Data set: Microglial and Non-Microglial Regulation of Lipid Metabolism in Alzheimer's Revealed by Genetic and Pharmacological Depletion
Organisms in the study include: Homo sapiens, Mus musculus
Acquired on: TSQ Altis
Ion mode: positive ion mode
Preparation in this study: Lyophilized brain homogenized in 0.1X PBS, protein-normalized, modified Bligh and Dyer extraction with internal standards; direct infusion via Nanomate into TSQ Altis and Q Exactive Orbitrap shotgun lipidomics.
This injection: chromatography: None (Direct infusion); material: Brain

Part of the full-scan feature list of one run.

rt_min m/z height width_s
0.06 598.1 4.3e5 15
0.06 714.1 3.4e5 5
0.06 647.6 3.1e5 4
0.07 905.4 3.3e5 13
0.08 729.7 4.8e5 5
0.08 564.9 4.0e5 6
0.08 609.1 3.5e5 14
0.08 625.4 5.6e5 4
0.08 772.0 2.9e5 4
0.08 989.7 2.9e5 12
0.10 508.4 4.5e5 6
0.10 577.8 4.0e5 14
0.10 824.0 3.4e5 7
0.11 728.0 3.1e5 5
0.12 621.8 5.3e5 4
0.12 620.9 5.1e5 6
0.12 864.2 2.8e5 4
0.13 599.0 4.5e5 12
0.13 824.9 3.6e5 4
0.13 714.5 4.5e5 6
0.13 665.6 3.0e5 10
0.14 876.5 6.7e5 4
0.14 627.6 5.5e5 3
0.14 644.2 3.8e5 6
0.14 639.2 3.0e5 5
0.14 875.8 2.8e5 7
0.15 710.4 8.8e5 3
0.15 551.1 5.0e5 10
0.15 579.2 4.3e5 9
0.15 886.6 3.6e5 7
0.15 596.6 3.6e5 7
0.15 888.1 3.0e5 6
0.15 880.7 2.8e5 5
0.16 516.3 5.9e5 6
0.17 802.6 5.1e5 8
0.17 730.1 3.4e5 6
0.17 521.0 2.8e5 9
0.18 558.3 6.8e5 8
0.18 685.8 5.0e5 3
0.18 778.5 5.0e5 11
0.18 928.1 4.4e5 3
0.18 586.9 4.2e5 4
0.18 932.5 3.7e5 9
0.18 715.9 3.1e5 5
0.18 723.8 2.9e5 6
0.18 615.5 5.5e5 7
0.18 684.6 5.4e5 14
0.18 528.3 4.9e5 7
0.18 578.6 4.5e5 6
0.18 960.4 3.8e5 14
0.18 711.1 3.7e5 8
0.18 940.6 3.6e5 12
0.18 691.5 3.6e5 11
0.18 915.6 3.0e5 8
0.18 971.7 2.8e5 7
0.18 962.0 2.8e5 8
0.19 725.5 4.7e5 10
0.19 537.4 3.9e5 9
0.19 942.6 3.5e5 10
0.19 879.7 3.2e5 7
0.19 974.6 3.1e5 7
0.19 718.1 3.0e5 3
0.19 894.8 3.0e5 6
0.19 892.7 2.7e5 4
0.20 554.7 9.5e5 5
0.20 553.7 9.4e5 5
0.20 576.3 6.8e5 8
0.20 535.2 4.0e5 8
0.20 703.5 3.9e5 9
0.20 579.9 3.8e5 7
0.20 885.4 3.4e5 8
0.20 869.5 3.4e5 11
0.20 549.2 3.4e5 9
0.20 533.7 3.3e5 7
0.20 962.6 2.8e5 9
0.20 864.7 2.7e5 6
0.21 943.7 4.4e5 5
0.21 585.2 4.3e5 9
0.21 587.3 3.9e5 7
0.21 626.6 2.9e5 7
0.22 557.1 6.4e5 4
0.22 514.6 5.2e5 14
0.22 643.7 4.5e5 5
0.22 580.8 4.0e5 14
0.22 630.4 3.7e5 4
0.22 642.8 3.7e5 7
0.22 990.2 3.3e5 9
0.22 639.4 3.1e5 5
0.22 536.2 3.1e5 7
0.22 921.3 3.1e5 11
0.22 698.0 2.8e5 3
0.22 925.4 2.7e5 4
0.23 532.0 6.4e5 5
0.23 582.8 5.3e5 3
0.23 595.4 4.2e5 10
0.23 667.3 4.2e5 3
0.23 656.0 2.9e5 3
0.23 508.1 5.3e5 9
0.23 868.4 4.2e5 14
0.23 515.4 4.1e5 7
0.23 641.9 3.3e5 2
0.23 871.0 2.8e5 7
0.24 553.3 4.9e5 6
0.24 601.1 3.4e5 8
0.24 903.0 2.9e5 7
0.25 532.5 6.1e5 8
0.25 747.3 4.1e5 3
0.25 566.4 2.9e5 4
0.25 612.5 2.9e5 4
0.26 802.3 3.7e5 9
0.28 674.4 9.6e5 6
0.30 948.6 4.4e5 3
0.33 753.3 5.0e5 4
0.33 779.7 4.7e5 5
0.33 551.3 4.2e5 2
0.34 733.3 4.8e5 2
0.72 961.7 6.6e6 22
0.72 989.7 4.2e6 22
0.72 975.7 3.8e6 22
0.72 943.7 3.7e6 22
0.72 971.7 2.0e6 22
0.72 979.6 2.0e6 22
0.72 993.7 1.2e6 22
0.72 983.6 1.0e6 22
0.72 997.5 1.0e6 22
0.72 999.5 9.3e5 21
0.73 657.4 5.6e7 2
0.73 701.5 3.6e7 2
0.73 745.5 2.6e7 22
0.73 563.4 1.8e7 22
0.73 789.5 1.7e7 22
0.73 607.4 1.5e7 22
0.73 671.4 1.4e7 22
0.73 519.3 1.4e7 22
0.73 655.4 1.4e7 2
0.73 793.5 1.2e7 22
0.73 651.4 1.2e7 2
0.73 699.4 1.1e7 22
0.73 715.5 1.1e7 22
0.73 656.4 9.8e6 2
0.73 833.6 9.5e6 22
0.73 649.3 8.5e6 22
0.73 695.5 8.4e6 22
0.73 673.4 8.2e6 2
0.73 743.5 8.1e6 22
0.73 760.5 8.0e6 26
0.73 759.5 7.4e6 22
0.73 669.4 7.3e6 22
0.73 837.5 7.1e6 22
0.73 685.3 6.4e6 22
0.73 788.5 6.1e6 26
0.73 668.4 5.9e6 21
0.73 739.5 5.8e6 22
0.73 717.5 5.7e6 22
0.73 809.5 5.4e6 22
0.73 787.5 5.3e6 22
0.73 947.7 5.3e6 22
0.73 734.5 5.1e6 26
0.73 803.5 4.9e6 22
0.73 877.6 4.8e6 22
0.73 689.4 4.6e6 22
0.73 687.4 4.3e6 22
0.73 929.7 4.3e6 22
0.73 693.4 4.2e6 22
0.73 915.7 4.2e6 21
0.73 667.3 4.1e6 22
0.73 783.5 4.0e6 22
0.73 665.4 4.0e6 22
0.73 709.4 4.0e6 22
0.73 643.4 3.9e6 2
0.73 737.5 3.8e6 24
0.73 881.5 3.5e6 22
0.73 729.5 3.5e6 23
0.73 711.4 3.4e6 22
0.73 831.5 3.4e6 22
0.73 887.6 3.4e6 22
0.73 792.5 3.2e6 26
0.73 805.5 3.2e6 22
0.73 763.5 3.1e6 23
0.73 626.3 3.1e6 23
0.73 798.5 3.1e6 25
0.73 832.6 3.0e6 22
0.73 782.5 3.0e6 28
0.73 691.4 3.0e6 22
0.73 853.5 3.0e6 22
0.73 847.5 3.0e6 22
0.73 773.5 2.9e6 22
0.73 753.5 2.9e6 22
0.73 666.4 2.9e6 22
0.73 731.5 2.8e6 23
0.73 764.5 2.7e6 26
0.73 713.5 2.7e6 22
0.73 774.5 2.7e6 25
0.73 692.5 2.6e6 25
0.73 756.5 2.6e6 23
0.73 775.5 2.5e6 22
0.73 921.6 2.5e6 22
0.73 817.6 2.4e6 25
0.73 777.5 2.4e6 22
0.73 797.5 2.4e6 22
0.73 754.5 2.4e6 25
0.73 849.5 2.3e6 22
0.73 727.4 2.3e6 22
0.73 736.5 2.3e6 24
0.73 807.5 2.1e6 25
0.73 757.5 2.0e6 22
0.73 933.7 2.0e6 22
0.73 800.5 2.0e6 23
0.73 758.5 2.0e6 26
0.73 771.5 2.0e6 23
0.73 821.5 2.0e6 22
0.73 769.5 2.0e6 27
0.73 801.5 2.0e6 22
0.73 815.5 1.9e6 25
0.73 786.5 1.9e6 29
0.73 770.5 1.9e6 24
0.73 925.6 1.9e6 22
0.73 957.7 1.9e6 22
0.73 725.5 1.9e6 22
0.73 755.5 1.9e6 23
0.73 875.6 1.9e6 23
0.73 891.5 1.9e6 22
0.73 780.5 1.8e6 26
0.73 827.5 1.8e6 22
0.73 779.5 1.8e6 24
0.73 842.5 1.7e6 25
0.73 897.5 1.7e6 22
0.73 841.5 1.6e6 22
0.73 742.5 1.6e6 26
0.73 772.5 1.6e6 24
0.73 828.5 1.6e6 22
0.73 965.6 1.5e6 22
0.73 820.6 1.5e6 25
0.73 844.5 1.4e6 23
0.73 819.5 1.4e6 23
0.73 861.6 1.4e6 22
0.73 859.5 1.3e6 22
0.73 981.6 1.3e6 22
0.73 969.6 1.3e6 22
0.73 871.5 1.3e6 22
0.73 960.7 1.3e6 22
0.73 823.5 1.2e6 22
0.73 893.6 1.2e6 22
0.73 826.4 1.2e6 23
0.73 901.6 1.2e6 22
0.73 846.5 1.2e6 23
0.73 873.5 1.1e6 22
0.73 905.6 1.1e6 23
0.73 895.4 1.1e6 23
0.73 941.6 1.1e6 22
0.73 919.6 1.1e6 22
0.73 880.6 1.1e6 22
0.73 824.5 1.1e6 24
0.73 985.6 1.0e6 22
0.73 852.5 1.0e6 24
0.73 865.5 1.0e6 23
0.73 903.5 1.0e6 22
0.73 869.5 9.9e5 22
0.73 886.5 9.1e5 22
0.73 909.6 8.8e5 22
0.73 988.6 8.8e5 22
0.73 937.6 8.7e5 22
0.73 885.5 8.6e5 22
0.73 987.6 8.0e5 22
0.73 867.5 7.9e5 23
0.73 914.5 7.7e5 23
0.73 911.4 7.4e5 22
0.73 928.6 7.3e5 23
0.73 972.5 6.8e5 23
0.73 908.5 6.8e5 22
0.73 913.5 6.4e5 24
0.73 858.5 6.4e5 23
0.73 940.5 6.3e5 23
0.73 956.6 5.8e5 22
0.74 569.4 8.4e7 22
0.74 613.4 7.9e7 22
0.74 525.4 6.6e7 22
0.74 529.3 5.4e7 22
0.74 501.3 4.7e7 22
0.74 573.4 4.3e7 22
0.74 617.4 4.1e7 22
0.74 545.3 3.9e7 22
0.74 661.4 3.4e7 2
0.74 589.3 3.3e7 22
0.74 705.4 2.9e7 2
0.74 633.4 2.6e7 22
0.74 583.1 2.1e7 24
0.74 627.3 2.0e7 22
0.74 677.4 2.0e7 2
0.74 749.5 1.9e7 22
0.74 523.3 1.9e7 22
0.74 539.3 1.9e7 22
0.74 567.3 1.7e7 22
0.74 611.3 1.7e7 22
0.74 517.3 1.5e7 22
0.74 568.4 1.4e7 22
0.74 721.4 1.4e7 2
0.74 612.4 1.2e7 22
0.74 524.3 1.2e7 22
0.74 629.4 1.2e7 22
0.74 561.3 1.0e7 22
0.74 765.5 9.7e6 22
0.74 541.3 9.1e6 22
0.74 511.3 8.5e6 22
0.74 553.3 7.6e6 22
0.74 605.3 7.5e6 22
0.74 512.3 6.9e6 22
0.74 580.4 6.6e6 22
0.74 597.4 6.3e6 22
0.74 528.3 6.2e6 22
0.74 509.3 6.1e6 22
0.74 577.3 6.1e6 22
0.74 510.3 6.1e6 22
0.74 555.3 6.1e6 22
0.74 572.4 6.1e6 22
0.74 593.3 5.7e6 22
0.74 621.3 5.6e6 22
0.74 641.4 5.5e6 2
0.74 599.3 5.4e6 22
0.74 544.3 5.3e6 22
0.74 532.3 5.3e6 22
0.74 631.4 5.2e6 22
0.74 533.3 5.0e6 22
0.74 513.3 4.8e6 22
0.74 515.3 4.8e6 23
0.74 586.4 4.8e6 22
0.74 675.4 4.6e6 23
0.74 559.2 4.6e6 22
0.74 500.3 4.5e6 22
0.74 625.3 4.4e6 23
0.74 601.4 4.4e6 22
0.74 587.4 4.4e6 22
0.74 543.4 4.3e6 22
0.74 556.4 4.2e6 22
0.74 537.3 4.2e6 22
0.74 507.3 4.1e6 22
0.74 632.4 4.0e6 22
0.74 588.4 3.9e6 22
0.74 732.4 3.9e6 22
0.74 508.3 3.9e6 22
0.74 506.3 3.8e6 22
0.74 600.4 3.8e6 22
0.74 645.4 3.8e6 3
0.74 557.4 3.6e6 23
0.74 733.4 3.4e6 22
0.74 676.4 3.4e6 3
0.74 712.5 3.3e6 22
0.74 516.3 3.3e6 22
0.74 603.4 3.3e6 22
0.74 536.3 3.2e6 22
0.74 551.3 3.2e6 22
0.74 688.4 3.2e6 23
0.74 595.3 3.1e6 22
0.74 719.5 3.1e6 3
0.74 644.4 3.1e6 2
0.74 552.4 3.0e6 22
0.74 647.3 2.8e6 3
0.74 579.3 2.8e6 22
0.74 639.4 2.8e6 3
0.74 623.4 2.4e6 22
0.74 582.2 2.4e6 24
0.74 683.5 2.4e6 3
0.74 604.4 2.2e6 22
0.74 596.4 2.2e6 22
0.74 640.4 2.2e6 3
0.74 808.5 2.1e6 25
0.74 714.4 2.1e6 22
0.74 781.5 2.0e6 24
0.74 648.3 2.0e6 2
0.74 549.4 1.9e6 22
0.74 535.3 1.9e6 22
0.74 505.3 1.8e6 22
0.74 637.4 1.7e6 2
0.74 638.4 1.7e6 2
0.74 550.3 1.7e6 23
0.74 726.5 1.4e6 23
0.74 610.3 1.3e6 22
0.74 825.4 1.1e6 23
0.74 892.5 1.0e6 24
0.74 863.4 9.1e5 22
0.74 864.5 8.3e5 23
0.74 998.1 3.6e5 23
0.75 969.2 3.4e5 3
0.77 975.3 2.8e5 6
0.78 870.0 3.0e5 3
0.79 766.5 1.2e7 26
0.79 740.5 7.1e6 26
0.79 821.7 6.8e5 3
0.79 970.3 2.9e5 9
0.80 578.2 6.4e5 14
0.80 620.8 4.9e5 4
0.80 534.2 4.8e5 14
0.80 966.4 3.2e5 259
0.80 959.0 3.1e5 5
0.80 880.9 3.0e5 5
0.81 919.2 3.6e5 4
0.82 599.7 6.1e5 5
0.82 711.0 4.4e5 3
0.82 533.7 4.2e5 3
0.83 645.1 7.2e5 11
